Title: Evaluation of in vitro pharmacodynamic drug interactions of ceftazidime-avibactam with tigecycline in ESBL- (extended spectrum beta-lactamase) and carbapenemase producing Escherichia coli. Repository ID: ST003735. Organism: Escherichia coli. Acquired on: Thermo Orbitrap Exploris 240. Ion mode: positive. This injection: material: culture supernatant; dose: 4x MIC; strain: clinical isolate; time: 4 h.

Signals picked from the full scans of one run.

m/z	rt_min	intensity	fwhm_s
275.1844	11.94	2.2e6	8
157.0736	11.94	2.0e6	10
375.2348	11.94	8.6e5	14
70.0638	11.94	8.3e5	9
115.0879	11.94	6.7e5	12
407.2287	11.94	6.7e5	6
178.0586	11.94	5.7e5	11
235.1189	11.96	4.2e6	9
411.2166	11.96	4.2e6	18
175.1440	11.96	2.5e6	6
254.1268	11.96	7.5e5	9
150.0582	11.99	3.6e6	5
104.0705	11.99	2.9e6	49
498.3034	11.99	5.9e5	6
331.2337	12.00	1.1e6	7
414.2709	12.00	7.9e5	12
189.1597	12.02	6.2e6	6
247.1785	12.02	3.6e6	6
469.2765	12.02	1.2e6	6
84.0791	12.02	9.6e5	9
228.1706	12.02	8.0e5	7
504.2483	12.02	5.4e5	11
450.2457	12.02	5.0e5	6
362.1556	12.03	4.6e6	6
491.3548	12.03	3.9e6	5
129.1021	12.03	1.9e6	7
84.0803	12.03	1.1e6	11
479.2245	12.03	8.2e5	16
61.5457	12.03	7.2e5	7
72.0807	12.05	3.6e6	17
166.0861	12.06	6.0e6	14
643.3401	12.06	1.8e6	8
423.2236	12.06	8.2e5	9
246.2354	12.06	5.5e5	6
299.1000	12.10	5.2e6	10
341.2181	12.10	1.2e6	15
259.0923	12.11	1.7e6	10
187.0712	12.11	6.1e5	6
226.0821	12.13	5.0e6	6
182.0923	12.13	1.3e6	6
180.0766	12.13	6.5e5	7
574.3187	12.13	5.1e5	8
86.0963	12.14	5.5e6	6
150.0582	12.14	3.2e6	9
472.2763	12.16	6.5e6	12
136.5894	12.16	6.9e5	7
314.1821	12.16	5.3e5	10
303.2025	12.17	5.3e6	7
90.0548	12.17	2.6e6	21
586.3185	12.17	5.6e5	8
267.1087	12.17	5.3e5	7
407.6973	12.19	5.9e5	8
558.2514	12.20	7.3e5	6
424.1826	12.20	5.8e5	7
425.2617	12.20	5.1e5	8
317.2180	12.22	3.2e6	8
328.1852	12.22	7.7e5	8
449.1876	12.22	7.2e5	6
193.0818	12.22	6.3e5	6
436.2080	12.23	2.1e6	12
373.1716	12.23	1.1e6	6
333.1919	12.23	5.6e5	7
118.0861	12.26	4.7e6	13
446.2606	12.26	1.0e6	20
274.1247	12.26	7.0e5	4
275.1844	12.28	6.1e6	8
400.2301	12.28	3.3e6	8
274.1786	12.28	2.6e6	9
274.1769	12.28	2.3e6	6
217.0818	12.28	1.7e6	6
274.1997	12.28	1.0e6	7
68.5473	12.28	7.3e5	9
257.0745	12.28	5.7e5	7
150.0582	12.29	3.4e6	12
90.0548	12.29	2.9e6	36
296.1687	12.29	5.5e5	8
166.0861	12.31	6.0e6	22
547.3669	12.31	3.4e6	6
104.0705	12.31	2.7e6	89
74.0599	12.31	1.0e6	4
72.0794	12.31	8.4e5	9
561.7799	12.33	8.8e5	10
175.1188	12.33	5.7e5	8
322.1871	12.34	5.5e6	7
695.3406	12.34	1.9e6	13
133.1051	12.34	7.2e5	57
404.2025	12.36	5.7e5	8
407.2287	12.37	3.5e6	6
421.1862	12.37	1.0e6	6
120.0806	12.39	1.8e6	119
74.0599	12.39	1.1e6	5
365.1851	12.39	1.1e6	6
442.2407	12.39	5.8e5	6
310.1871	12.39	5.2e5	7
110.0711	12.39	5.2e5	4
460.3127	12.40	2.7e6	9
343.2087	12.40	6.5e5	6
267.1338	12.42	3.4e6	6
133.5841	12.42	9.3e5	10
767.4035	12.42	8.6e5	9
388.2301	12.42	5.2e5	6
266.1515	12.42	5.0e5	10
86.0963	12.43	5.8e6	18
118.0861	12.43	4.4e6	9
542.2564	12.43	1.0e6	6
226.1549	12.43	8.7e5	7
299.0847	12.43	6.8e5	6
553.1984	12.43	5.1e5	5
252.1341	12.43	5.0e5	6
362.1556	12.45	3.0e6	6
241.0819	12.45	1.5e6	5
497.2589	12.45	1.3e6	11
384.2057	12.45	6.0e5	6
176.0552	12.46	2.5e6	6
161.1283	12.46	9.3e5	6
267.1581	12.46	8.8e5	11
88.0392	12.46	8.7e5	6
525.7695	12.46	7.5e5	13
429.2454	12.46	6.5e5	11
556.3195	12.46	5.8e5	6
339.1789	12.46	5.3e5	6
118.0861	12.48	4.4e6	36
150.0583	12.48	3.1e6	10
278.6635	12.48	2.0e6	7
227.1138	12.48	1.4e6	8
74.0599	12.48	1.1e6	24
295.1841	12.48	6.0e5	7
84.0806	12.48	5.7e5	9
272.1640	12.48	5.1e5	8
431.1881	12.50	7.1e5	6
246.1715	12.50	7.1e5	10
449.1876	12.50	5.1e5	7
257.1243	12.51	6.2e6	8
72.0807	12.51	3.8e6	36
273.1686	12.51	1.5e6	6
137.0910	12.51	1.2e6	6
420.2219	12.51	6.7e5	9
294.1809	12.53	3.8e6	6
175.1188	12.53	2.7e6	6
378.1505	12.53	2.2e6	6
191.0662	12.53	1.4e6	7
355.1244	12.53	5.3e5	6
195.1232	12.53	5.3e5	4
490.2507	12.53	5.1e5	18
86.0963	12.54	5.4e6	9
228.1706	12.56	3.3e6	7
372.2240	12.56	2.9e6	10
247.1786	12.56	1.9e6	7
129.1021	12.56	8.6e5	12
382.1720	12.56	5.8e5	15
217.0818	12.57	3.4e6	6
517.7723	12.57	2.0e6	7
562.2777	12.57	1.1e6	11
403.2298	12.57	9.2e5	6
348.1400	12.57	8.6e5	6
72.0794	12.57	7.9e5	8
404.2026	12.59	1.8e6	6
360.1400	12.59	7.6e5	5
361.2080	12.60	5.9e6	7
303.2024	12.60	9.4e5	7
373.1716	12.63	6.1e5	5
218.0658	12.63	5.8e5	6
192.0866	12.65	1.4e6	9
334.1796	12.68	1.2e6	10
519.2595	12.68	6.3e5	14
386.2397	12.68	6.2e5	7
245.1132	12.68	6.0e5	10
188.1756	12.70	6.5e6	6
395.2037	12.70	1.3e6	7
157.1083	12.70	9.8e5	6
532.2673	12.70	8.9e5	9
402.1870	12.71	4.2e6	8
425.2618	12.71	2.7e6	10
171.1491	12.71	1.1e6	7
483.2433	12.71	7.5e5	15
325.1392	12.71	7.3e5	6
314.1709	12.71	6.1e5	8
485.2349	12.71	5.8e5	9
84.0806	12.71	5.7e5	5
375.2237	12.73	5.8e6	9
727.8881	12.73	6.8e5	16
411.2236	12.74	4.7e6	9
386.1321	12.74	8.9e5	7
347.2286	12.74	7.0e5	7
329.1930	12.74	5.6e5	7
122.5863	12.76	6.8e5	9
173.1283	12.76	5.1e5	8
226.1549	12.77	5.0e6	7
245.1629	12.77	2.3e6	7
70.0638	12.77	1.4e6	6
506.2453	12.77	8.0e5	6
84.0807	12.77	7.2e5	9
303.1119	12.77	5.8e5	6
72.0807	12.79	3.5e6	12
150.0582	12.79	3.5e6	12
100.0756	12.79	9.1e5	175
540.1788	12.79	6.5e5	6
625.8089	12.79	5.0e5	12
86.0963	12.80	5.8e6	6
166.0861	12.80	5.7e6	25
